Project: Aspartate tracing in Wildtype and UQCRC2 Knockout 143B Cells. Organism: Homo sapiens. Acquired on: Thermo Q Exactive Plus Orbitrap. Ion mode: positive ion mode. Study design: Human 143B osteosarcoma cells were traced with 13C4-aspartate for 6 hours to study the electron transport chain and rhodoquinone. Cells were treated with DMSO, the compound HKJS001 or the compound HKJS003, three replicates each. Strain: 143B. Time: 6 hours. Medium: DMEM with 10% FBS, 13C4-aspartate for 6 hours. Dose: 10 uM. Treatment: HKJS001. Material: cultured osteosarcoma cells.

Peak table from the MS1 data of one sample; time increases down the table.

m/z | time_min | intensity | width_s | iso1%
652.051 | 9.39 | 3.2e4 | 12 | -
160.116 | 9.39 | 3.1e4 | 20 | -
255.195 | 9.39 | 2.7e4 | 12 | -
260.052 | 9.41 | 6.2e4 | 13 | -
83.015 | 9.41 | 3.7e4 | 25 | -
376.052 | 9.41 | 3.4e4 | 12 | -
214.969 | 9.43 | 8.6e4 | 16 | -
250.093 | 9.43 | 3.7e4 | 16 | -
165.102 | 9.43 | 3.7e4 | 19 | -
201.112 | 9.43 | 3.5e4 | 9 | -
146.027 | 9.43 | 3.3e4 | 7 | -
234.001 | 9.46 | 7.8e4 | 12 | -
262.103 | 9.46 | 7.8e4 | 26 | -
176.961 | 9.46 | 6.4e4 | 13 | -
116.962 | 9.46 | 4.8e4 | 31 | -
192.102 | 9.46 | 3.5e4 | 48 | -
197.117 | 9.46 | 3.1e4 | 15 | -
255.064 | 9.48 | 9.2e4 | 15 | -
259.128 | 9.48 | 6.4e4 | 13 | -
177.127 | 9.48 | 4.2e4 | 17 | -
158.165 | 9.48 | 3.8e4 | 15 | -
347.167 | 9.48 | 3.8e4 | 9 | -
235.111 | 9.48 | 3.7e4 | 16 | -
139.086 | 9.48 | 3.4e4 | 23 | -
173.165 | 9.48 | 3.2e4 | 9 | -
271.143 | 9.51 | 1.7e5 | 13 | -
125.038 | 9.51 | 1.3e5 | 33 | -
124.041 | 9.51 | 1.2e5 | 19 | -
74.099 | 9.51 | 7.3e4 | 12 | -
275.090 | 9.51 | 3.6e4 | 9 | -
138.102 | 9.51 | 3.6e4 | 16 | -
129.139 | 9.53 | 2.4e5 | 12 | -
115.964 | 9.53 | 1.5e5 | 25 | -
365.104 | 9.53 | 8.6e4 | 19 | -
262.150 | 9.53 | 8.1e4 | 13 | -
330.060 | 9.53 | 5.2e4 | 17 | -
191.066 | 9.53 | 4.5e4 | 10 | -
232.101 | 9.53 | 4.3e4 | 12 | -
101.108 | 9.53 | 3.5e4 | 32 | -
181.031 | 9.53 | 3.1e4 | 7 | -
156.990 | 9.56 | 1.4e5 | 31 | -
241.031 | 9.56 | 1.0e5 | 17 | -
299.121 | 9.56 | 9.2e4 | 13 | -
204.134 | 9.56 | 8.4e4 | 12 | -
157.988 | 9.56 | 8.1e4 | 35 | -
289.161 | 9.56 | 6.1e4 | 10 | -
117.960 | 9.56 | 5.8e4 | 25 | -
303.177 | 9.56 | 5.4e4 | 13 | -
275.171 | 9.56 | 5.4e4 | 19 | -
100.025 | 9.56 | 4.3e4 | 10 | -
169.058 | 9.56 | 4.0e4 | 6 | -
126.128 | 9.56 | 4.0e4 | 67 | -
286.958 | 9.56 | 3.7e4 | 71 | -
265.079 | 9.56 | 3.5e4 | 7 | -
127.112 | 9.56 | 3.1e4 | 17 | -
124.041 | 9.58 | 1.2e5 | 13 | -
253.008 | 9.58 | 8.4e4 | 16 | -
235.092 | 9.58 | 8.3e4 | 22 | -
261.155 | 9.58 | 5.8e4 | 12 | -
141.051 | 9.58 | 4.2e4 | 13 | -
84.012 | 9.58 | 4.1e4 | 25 | -
207.138 | 9.58 | 3.2e4 | 9 | -
213.185 | 9.58 | 3.0e4 | 17 | -
232.140 | 9.60 | 2.1e5 | 10 | -
187.071 | 9.60 | 1.3e5 | 16 | -
164.067 | 9.60 | 9.6e4 | 29 | -
158.986 | 9.60 | 6.5e4 | 25 | -
352.054 | 9.60 | 5.3e4 | 13 | -
226.180 | 9.60 | 4.7e4 | 105 | -
258.662 | 9.60 | 4.6e4 | 20 | -
399.250 | 9.60 | 3.3e4 | 17 | -
352.305 | 9.63 | 4.1e4 | 51 | -
205.004 | 9.63 | 3.4e4 | 10 | -
335.278 | 9.63 | 3.3e4 | 38 | -
99.056 | 9.63 | 3.1e4 | 12 | -
213.148 | 9.63 | 3.1e4 | 26 | -
103.087 | 9.63 | 2.8e4 | 19 | -
338.076 | 9.65 | 1.2e5 | 13 | -
263.123 | 9.65 | 8.3e4 | 12 | -
161.980 | 9.65 | 5.2e4 | 6 | -
236.957 | 9.65 | 4.3e4 | 6 | -
105.045 | 9.65 | 3.5e4 | 26 | -
280.096 | 9.65 | 3.1e4 | 13 | -
126.066 | 9.65 | 2.6e4 | 7 | -
436.865 | 9.68 | 7.7e4 | 25 | -
278.909 | 9.68 | 5.3e4 | 61 | -
300.983 | 9.68 | 5.1e4 | 13 | -
134.060 | 9.68 | 3.4e4 | 33 | -
759.220 | 9.68 | 3.3e4 | 7 | -
357.933 | 9.70 | 1.3e5 | 31 | -
420.331 | 9.70 | 4.0e4 | 52 | -
293.907 | 9.70 | 3.6e4 | 6 | -
204.138 | 9.70 | 3.5e4 | 25 | -
227.154 | 9.70 | 3.3e4 | 22 | -
414.883 | 9.73 | 2.4e5 | 26 | -
358.875 | 9.73 | 1.0e5 | 25 | -
263.081 | 9.73 | 9.6e4 | 41 | -
97.029 | 9.73 | 5.9e4 | 22 | -
316.907 | 9.73 | 5.4e4 | 45 | -
458.383 | 9.73 | 3.9e4 | 25 | -
